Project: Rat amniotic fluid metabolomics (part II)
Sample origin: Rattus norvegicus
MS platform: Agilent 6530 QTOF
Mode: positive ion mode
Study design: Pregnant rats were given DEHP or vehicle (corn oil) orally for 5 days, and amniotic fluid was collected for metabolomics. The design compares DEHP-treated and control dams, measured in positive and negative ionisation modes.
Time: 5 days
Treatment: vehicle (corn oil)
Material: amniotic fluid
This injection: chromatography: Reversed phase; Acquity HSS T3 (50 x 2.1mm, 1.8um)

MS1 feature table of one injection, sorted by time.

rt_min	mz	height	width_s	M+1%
23.65	174.957	1.2e4	54	-
23.65	144.976	5.3e3	27	-
23.65	272.946	3.1e3	12	-
23.66	358.731	8.6e3	4	50
23.66	678.507	6.5e3	4	47
23.66	304.945	2.4e3	4	-
23.66	323.711	2.4e3	4	-
23.66	155.128	2.4e3	29	-
23.66	112.007	2.2e3	85	-
23.67	698.487	4.9e3	4	89
23.67	700.490	4.8e3	5	-
23.67	146.958	3.2e3	94	-
23.68	611.406	5.7e3	4	42
23.68	687.548	3.5e3	23	-
23.68	385.305	2.8e3	5	-
23.70	450.790	5.1e3	4	64
23.70	820.549	4.7e3	3	61
23.70	187.983	4.6e3	131	-
23.70	727.562	3.5e3	9	-
23.70	720.532	2.9e3	2	75
23.70	304.941	2.6e3	5	-
23.71	884.607	8.3e3	3	48
23.71	379.244	8.1e3	4	48
23.71	412.234	5.2e3	5	43
23.71	418.761	4.7e3	4	65
23.71	785.512	4.3e3	5	47
23.71	380.242	3.9e3	3	41
23.71	798.564	3.8e3	4	45
23.71	791.529	2.7e3	3	53
23.73	113.976	4.2e3	103	-
23.73	469.337	1.3e4	7	32
23.73	854.728	1.2e4	39	36
23.73	407.259	3.5e3	5	-
23.73	774.562	2.7e3	4	-
23.73	728.555	2.4e3	3	-
23.74	161.970	2.8e3	8	-
23.74	178.950	2.4e3	36	-
23.76	185.989	6.6e3	104	-
23.76	185.110	5.7e3	7	-
23.76	156.987	3.5e3	26	-
23.76	687.548	3.0e3	6	67
23.76	309.208	2.8e3	14	-
23.76	214.987	2.6e3	4	-
23.77	371.739	1.0e4	4	45
23.77	704.525	7.2e3	6	45
23.77	139.987	5.4e3	105	-
23.77	85.963	2.3e3	74	-
23.78	726.508	5.4e3	5	-
23.78	159.983	4.1e3	75	-
23.78	728.008	3.5e3	6	-
23.78	318.948	2.1e3	9	-
23.78	727.532	6.5e3	3	-
23.78	272.948	3.1e3	4	-
23.78	449.370	2.3e3	6	-
23.79	152.947	3.8e3	66	-
23.79	711.546	2.5e3	6	52
23.80	364.257	7.1e3	4	39
23.80	741.553	6.2e3	4	44
23.81	689.558	6.3e3	4	40
23.81	778.540	2.3e3	7	53
23.82	263.682	9.3e3	4	39
23.82	243.168	6.3e3	4	34
23.82	531.337	4.1e3	3	-
23.82	103.962	2.4e3	103	-
23.82	234.163	2.4e3	3	-
23.82	485.346	2.2e3	4	-
23.84	169.124	7.7e3	4	26
23.84	210.151	3.4e3	4	-
23.84	425.342	3.2e3	3	30
23.84	383.263	2.9e3	5	-
23.84	502.216	2.6e3	20	-
23.84	318.267	2.5e3	3	-
23.84	439.354	2.3e3	3	-
23.84	754.540	1.1e4	4	52
23.84	396.745	8.2e3	4	63
23.84	569.385	6.1e3	4	29
23.84	647.373	3.3e3	4	78
23.84	305.018	2.6e3	14	-
23.85	647.369	3.9e3	4	65
23.86	396.748	9.9e3	5	52
23.87	700.574	6.1e3	4	69
23.87	776.523	5.9e3	4	47
23.87	423.342	2.5e3	3	-
23.87	692.525	2.4e3	4	-
23.87	318.947	2.2e3	8	-
23.88	369.763	1.3e4	4	45
23.88	127.957	8.5e3	6	-
23.88	371.262	3.0e3	7	-
23.88	784.527	2.1e3	4	48
23.89	142.032	2.1e3	8	-
23.89	384.747	1.3e4	5	49
23.89	730.539	1.1e4	5	52
23.89	752.526	8.6e3	5	50
23.89	756.534	2.8e3	8	72
23.89	304.946	2.4e3	7	-
23.89	363.305	2.2e3	4	-
23.90	272.948	3.3e3	8	-
23.90	370.353	2.6e3	13	-
23.90	161.970	2.6e3	3	-
23.91	927.741	6.2e3	33	-
